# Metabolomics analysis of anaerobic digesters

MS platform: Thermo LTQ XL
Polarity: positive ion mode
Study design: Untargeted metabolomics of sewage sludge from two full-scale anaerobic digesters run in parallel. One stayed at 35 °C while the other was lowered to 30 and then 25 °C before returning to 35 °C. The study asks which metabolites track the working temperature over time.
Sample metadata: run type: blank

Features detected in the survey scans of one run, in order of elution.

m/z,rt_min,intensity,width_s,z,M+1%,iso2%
466.622,22.90,5.5e3,7,-,-,-
146.093,22.91,2.7e4,17,-,-,-
182.031,22.91,1.0e4,6,-,-,-
263.178,22.91,6.8e3,5,-,-,-
155.154,22.91,5.8e3,5,-,-,-
571.219,22.93,5.0e3,9,-,-,-
268.098,22.94,1.0e4,10,-,-,-
415.324,22.96,6.9e3,14,-,-,-
526.430,22.96,6.4e3,16,-,-,-
480.280,22.97,5.5e3,6,-,-,-
74.096,22.99,8.3e4,14,-,-,-
166.116,22.99,9.9e3,39,-,-,-
195.122,22.99,8.2e3,8,-,-,-
95.060,22.99,6.8e3,9,-,-,-
452.394,22.99,6.3e3,10,-,-,-
567.329,22.99,5.0e3,12,-,-,-
165.109,23.00,3.1e5,11,1,4,-
222.163,23.00,1.3e4,67,-,-,-
212.086,23.00,1.3e4,34,-,-,-
281.188,23.00,1.2e4,42,-,-,-
131.162,23.00,1.0e4,7,-,-,-
288.117,23.00,9.0e3,30,-,-,-
80.993,23.00,9.0e3,5,-,-,-
356.352,23.00,7.4e3,17,-,-,-
378.321,23.02,8.2e3,55,-,-,-
286.124,23.02,8.2e3,16,-,-,-
456.351,23.02,5.3e3,15,-,-,-
164.126,23.03,1.1e4,23,-,-,-
370.331,23.03,7.2e3,19,-,-,-
287.116,23.05,1.0e5,50,1,6,10
81.044,23.05,1.1e4,9,-,-,-
167.110,23.05,9.8e3,21,-,-,-
391.224,23.05,7.5e3,26,-,-,-
243.287,23.05,5.5e3,13,-,-,-
256.964,23.05,5.3e3,9,-,-,-
326.068,23.06,1.1e4,23,-,-,-
165.965,23.06,5.7e3,6,-,-,-
438.378,23.08,8.8e3,35,-,-,-
164.092,23.08,6.5e3,14,-,-,-
123.091,23.11,2.8e5,5,-,-,-
118.086,23.11,1.1e5,94,-,-,-
325.073,23.11,2.1e4,21,-,-,-
60.057,23.11,7.5e3,15,-,-,-
164.079,23.12,1.6e4,26,-,-,-
164.140,23.12,1.6e4,21,-,-,-
274.237,23.12,5.8e3,18,-,-,-
194.117,23.12,5.3e3,4,-,-,-
95.024,23.14,6.1e3,20,-,-,-
130.058,23.14,6.1e3,8,-,-,-
268.103,23.15,1.4e4,25,-,-,-
56.049,23.15,7.4e3,25,-,-,-
151.096,23.15,7.1e3,55,-,-,-
82.052,23.15,6.0e3,54,-,-,-
243.287,23.18,5.6e3,7,-,-,-
123.091,23.20,3.2e5,9,-,-,-
262.201,23.20,7.1e3,15,-,-,-
165.965,23.20,5.4e3,10,-,-,-
74.096,23.21,9.0e4,26,-,-,-
81.987,23.21,2.4e4,30,-,-,-
165.109,23.23,2.7e5,6,-,-,-
164.140,23.23,1.6e4,4,-,-,-
242.087,23.23,1.3e4,14,-,-,-
372.347,23.23,1.2e4,21,-,-,-
67.029,23.23,6.5e3,32,-,-,-
95.060,23.23,5.7e3,6,-,-,-
114.892,23.24,8.2e3,39,-,-,-
77.071,23.24,7.6e3,33,-,-,-
286.122,23.26,1.1e4,7,-,-,-
164.140,23.27,1.3e4,13,-,-,-
81.044,23.27,9.3e3,13,-,-,-
247.209,23.27,6.5e3,33,-,-,-
167.110,23.29,1.1e4,15,-,-,-
269.102,23.29,8.7e3,8,-,-,-
194.117,23.29,6.9e3,11,-,-,-
263.178,23.30,9.5e3,37,-,-,-
131.081,23.30,7.8e3,10,-,-,-
277.104,23.30,5.8e3,6,-,-,-
123.091,23.32,2.9e5,5,-,-,-
112.895,23.32,3.5e4,52,-,-,-
131.162,23.32,6.2e3,20,-,-,-
328.320,23.32,5.4e3,12,-,-,-
267.171,23.34,6.2e3,15,-,-,-
496.420,23.34,5.7e3,5,-,-,-
471.934,23.35,8.3e3,31,-,-,-
60.044,23.37,3.1e5,5,-,-,-
268.098,23.37,9.0e3,6,-,-,-
503.376,23.37,8.1e3,27,-,-,-
207.159,23.37,7.6e3,44,-,-,-
146.093,23.40,1.6e4,5,-,-,-
204.141,23.40,9.5e3,21,-,-,-
201.026,23.43,8.7e3,10,-,-,-
83.060,23.44,9.2e3,37,-,-,-
146.099,23.44,8.6e3,12,-,-,-
289.113,23.46,7.3e3,39,-,-,-
165.965,23.47,7.1e3,11,-,-,-
463.302,23.47,5.0e3,8,-,-,-
164.118,23.50,1.9e4,19,-,-,-
411.321,23.50,1.5e4,42,-,-,-
104.107,23.50,7.6e3,12,-,-,-
120.966,23.52,1.1e4,55,-,-,-
526.429,23.52,7.6e3,13,-,-,-
114.091,23.53,1.6e4,32,-,-,-
286.122,23.53,6.2e3,5,-,-,-
79.029,23.53,5.4e3,6,-,-,-
268.097,23.55,1.6e4,25,-,-,-
424.362,23.55,6.7e3,7,-,-,-
131.081,23.55,5.3e3,6,-,-,-
146.093,23.56,1.7e4,12,-,-,-
77.071,23.58,8.8e3,19,-,-,-
465.732,23.58,5.2e3,28,-,-,-
165.109,23.59,2.5e5,7,-,-,-
391.224,23.61,5.8e3,5,-,-,-
111.066,23.61,5.6e3,14,-,-,-
194.529,23.61,5.5e3,23,-,-,-
140.001,23.62,4.5e4,47,-,-,-
345.170,23.64,7.3e3,17,-,-,-
165.109,23.65,2.2e5,6,1,6,-
194.117,23.65,6.0e3,10,-,-,-
104.107,23.67,8.1e3,10,-,-,-
95.024,23.68,8.4e3,14,-,-,-
74.096,23.71,7.1e4,16,-,-,-
286.119,23.71,2.8e4,5,-,-,-
124.086,23.71,9.8e3,19,-,-,-
326.069,23.71,7.8e3,9,-,-,-
286.107,23.73,1.3e4,8,-,-,-
204.141,23.73,8.3e3,50,-,-,-
438.378,23.73,8.2e3,7,-,-,-
262.201,23.73,6.3e3,20,-,-,-
571.220,23.73,6.0e3,10,-,-,-
415.324,23.76,8.3e3,47,-,-,-
370.331,23.76,6.8e3,36,-,-,-
222.151,23.76,5.3e3,7,-,-,-
172.152,23.80,7.3e3,19,-,-,-
526.430,23.80,5.6e3,6,-,-,-
287.116,23.82,8.0e4,46,-,-,-
114.091,23.84,1.7e4,5,-,-,-
419.276,23.84,8.0e3,26,-,-,-
60.044,23.85,3.4e5,4,-,-,-
178.125,23.85,1.6e4,12,-,-,-
164.095,23.85,7.2e3,12,-,-,-
449.216,23.88,1.1e4,30,-,-,-
326.067,23.88,1.0e4,32,-,-,-
567.327,23.88,6.3e3,14,-,-,-
165.109,23.91,2.2e5,14,-,-,-
118.086,23.91,1.3e5,66,-,-,-
325.073,23.93,1.3e4,14,-,-,-
167.109,23.93,6.2e3,11,-,-,-
56.049,23.94,5.4e3,4,-,-,-
164.140,23.96,1.1e4,14,-,-,-
286.107,23.96,1.1e4,17,-,-,-
146.099,23.96,6.7e3,15,-,-,-
178.125,23.97,1.5e4,16,-,-,-
526.430,23.97,9.0e3,14,-,-,-
286.123,23.97,8.5e3,15,-,-,-
247.209,23.97,6.4e3,23,-,-,-
139.914,23.97,5.3e3,8,-,-,-
397.294,23.99,7.4e3,19,-,-,-
95.024,23.99,6.6e3,16,-,-,-
60.044,24.00,3.5e5,15,-,-,-
164.124,24.00,5.7e3,20,-,-,-
151.096,24.02,8.6e3,12,-,-,-
96.921,24.03,5.6e3,31,-,-,-
81.044,24.05,1.1e4,17,-,-,-
452.393,24.05,6.8e3,9,-,-,-
120.966,24.05,5.4e3,5,-,-,-
164.116,24.06,1.7e4,32,-,-,-
242.087,24.06,8.0e3,15,-,-,-
83.060,24.06,7.8e3,17,-,-,-
391.224,24.06,7.0e3,22,-,-,-
286.106,24.09,1.1e4,48,-,-,-
243.287,24.09,5.2e3,12,-,-,-
325.072,24.11,1.2e4,18,-,-,-
114.892,24.11,1.2e4,12,-,-,-
172.152,24.11,6.5e3,13,-,-,-
167.110,24.11,5.2e3,18,-,-,-
192.141,24.12,2.2e4,33,-,-,-
60.044,24.14,3.5e5,4,-,-,-
112.896,24.14,1.9e4,5,-,-,-
146.094,24.14,1.2e4,38,-,-,-
104.106,24.17,7.7e3,31,-,-,-
77.071,24.17,7.5e3,39,-,-,-
465.731,24.17,5.7e3,7,-,-,-
81.987,24.20,1.8e4,17,-,-,-
326.067,24.20,1.6e4,18,-,-,-
164.124,24.20,5.9e3,10,-,-,-
131.162,24.20,5.2e3,10,-,-,-
193.143,24.20,5.1e3,9,-,-,-
164.120,24.22,7.7e3,24,-,-,-
289.113,24.22,7.0e3,18,-,-,-
164.123,24.22,7.0e3,5,-,-,-
590.425,24.22,5.0e3,10,-,-,-
79.989,24.23,3.1e5,5,-,-,-
146.093,24.23,1.2e4,9,-,-,-
512.414,24.23,5.8e3,32,-,-,-
370.331,24.23,4.9e3,7,-,-,-
101.071,24.25,9.6e4,48,-,-,-
158.012,24.25,6.1e3,20,-,-,-
123.091,24.26,2.3e5,36,-,-,-
83.060,24.26,8.2e3,13,-,-,-
158.996,24.26,7.6e3,9,-,-,-
